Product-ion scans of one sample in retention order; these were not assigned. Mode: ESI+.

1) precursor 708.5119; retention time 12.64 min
	'175.0244' '12.1'
	'202.9817' '11.7'
	'216.0006' '12.8'
	'243.9346' '9.8'
	'326.0001' '9.8'
	'495.2585' '27.8'
	'496.2659' '19.6'
	'551.3256' '75.9'
	'551.3882' '14.7'
	'552.3289' '29.2'
	'553.3358' '11.0'
	'607.2357' '13.2'
	'607.3876' '100.0'
	'608.3908' '37.5'
	'609.3947' '14.8'
	'625.9398' '9.8'
	'663.4496' '53.5'
	'664.4549' '21.8'

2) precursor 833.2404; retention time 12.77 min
	'147.0492' '22.6'
	'166.0864' '25.5'
	'167.0432' '22.0'
	'168.0399' '17.0'
	'226.9355' '19.6'
	'239.0869' '29.9'
	'295.1007' '17.5'
	'299.0557' '75.9'
	'300.0549' '29.0'
	'355.0659' '100.0'
	'356.0657' '44.8'
	'357.0630' '15.8'
	'359.0294' '17.0'
	'361.0180' '23.4'
	'415.0325' '25.3'
	'429.0836' '34.6'
	'431.0844' '18.8'
	'503.1064' '16.1'

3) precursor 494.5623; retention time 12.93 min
	'95.0699' '2.1'
	'162.9891' '3.3'
	'172.9683' '2.2'
	'175.8353' '2.3'
	'205.1855' '2.2'
	'216.9101' '2.6'
	'218.9057' '2.3'
	'242.2414' '3.8'
	'242.2804' '3.0'
	'256.2560' '2.7'
	'270.3080' '2.5'
	'318.9814' '2.3'
	'361.1642' '2.6'
	'365.1533' '2.2'
	'411.1688' '2.2'
	'430.1761' '2.2'
	'492.5540' '2.9'
	'494.5624' '100.0'

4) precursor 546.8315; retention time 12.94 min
	'90.9575' '63.4'
	'103.9919' '57.1'
	'152.9511' '58.9'
	'158.9491' '66.1'
	'172.2005' '56.2'
	'205.0944' '54.4'
	'216.9100' '95.6'
	'217.9214' '50.0'
	'218.9018' '100.0'
	'226.9420' '52.7'
	'280.2884' '50.9'
	'282.2722' '74.1'
	'285.0345' '46.4'
	'295.8894' '58.1'
	'298.3361' '52.7'
	'306.9751' '57.1'
	'471.3586' '51.8'
	'544.5280' '49.1'

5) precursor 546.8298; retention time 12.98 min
	'90.9608' '80.8'
	'103.9900' '68.5'
	'106.9486' '100.0'
	'119.0656' '84.9'
	'125.0774' '76.7'
	'148.0296' '84.9'
	'148.9236' '71.2'
	'176.0306' '71.2'
	'196.1964' '86.3'
	'231.0470' '78.1'
	'231.9847' '93.2'
	'253.1107' '91.8'
	'298.3391' '76.7'
	'308.3339' '75.4'
	'339.1671' '93.2'
	'404.4730' '89.1'
	'439.8161' '89.1'
	'544.5640' '83.6'

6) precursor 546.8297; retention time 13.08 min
	'103.9920' '51.2'
	'158.9754' '58.7'
	'162.9826' '44.6'
	'184.8805' '66.1'
	'216.9134' '100.0'
	'222.9394' '47.1'
	'227.8130' '70.3'
	'227.9781' '45.5'
	'239.9181' '54.5'
	'283.1182' '47.1'
	'284.9073' '48.8'
	'298.3042' '92.6'
	'308.3214' '57.0'
	'349.9271' '47.1'
	'372.1079' '46.3'
	'378.9767' '49.6'
	'423.4494' '50.4'
	'431.9761' '53.7'

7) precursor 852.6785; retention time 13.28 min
	'87.0825' '9.6'
	'124.9838' '9.6'
	'146.9713' '10.7'
	'181.0161' '10.9'
	'182.9094' '9.2'
	'184.0216' '8.1'
	'184.0615' '100.0'
	'185.0610' '8.4'
	'216.2400' '10.5'
	'226.9448' '16.8'
	'226.9911' '8.2'
	'314.9464' '8.2'
	'514.8062' '9.1'
	'791.5884' '22.2'
	'792.5891' '12.2'
	'807.9934' '10.8'
	'850.6555' '13.2'
	'852.6707' '19.3'

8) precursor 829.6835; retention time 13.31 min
	'156.0646' '7.9'
	'184.0614' '100.0'
	'185.0627' '19.8'
	'200.9452' '8.1'
	'216.9245' '8.1'
	'226.9364' '8.8'
	'265.2358' '8.4'
	'295.9678' '7.7'
	'494.8080' '11.0'
	'594.7652' '8.3'
	'623.5588' '8.8'
	'627.5214' '9.6'
	'645.4798' '11.9'
	'646.4753' '12.9'
	'647.5078' '8.5'
	'647.5986' '7.6'
	'794.6126' '8.3'
	'829.6848' '27.6'

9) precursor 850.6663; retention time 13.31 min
	'146.9718' '13.4'
	'184.0615' '100.0'
	'216.9167' '14.0'
	'226.9417' '26.5'
	'294.9324' '12.1'
	'306.8767' '12.3'
	'322.9986' '12.5'
	'397.3632' '13.6'
	'399.9074' '13.2'
	'469.8401' '13.6'
	'496.3020' '13.0'
	'561.8168' '12.3'
	'566.8983' '12.3'
	'589.8112' '13.2'
	'605.5426' '14.0'
	'645.6099' '11.9'
	'651.7128' '13.8'
	'808.0172' '22.1'

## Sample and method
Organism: Homo sapiens
MS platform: maXis
Run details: material: sputum; method: C18 reversed-phase, positive ESI, maXis qTOF
Data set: Cross Sectional CF Sputum Samples
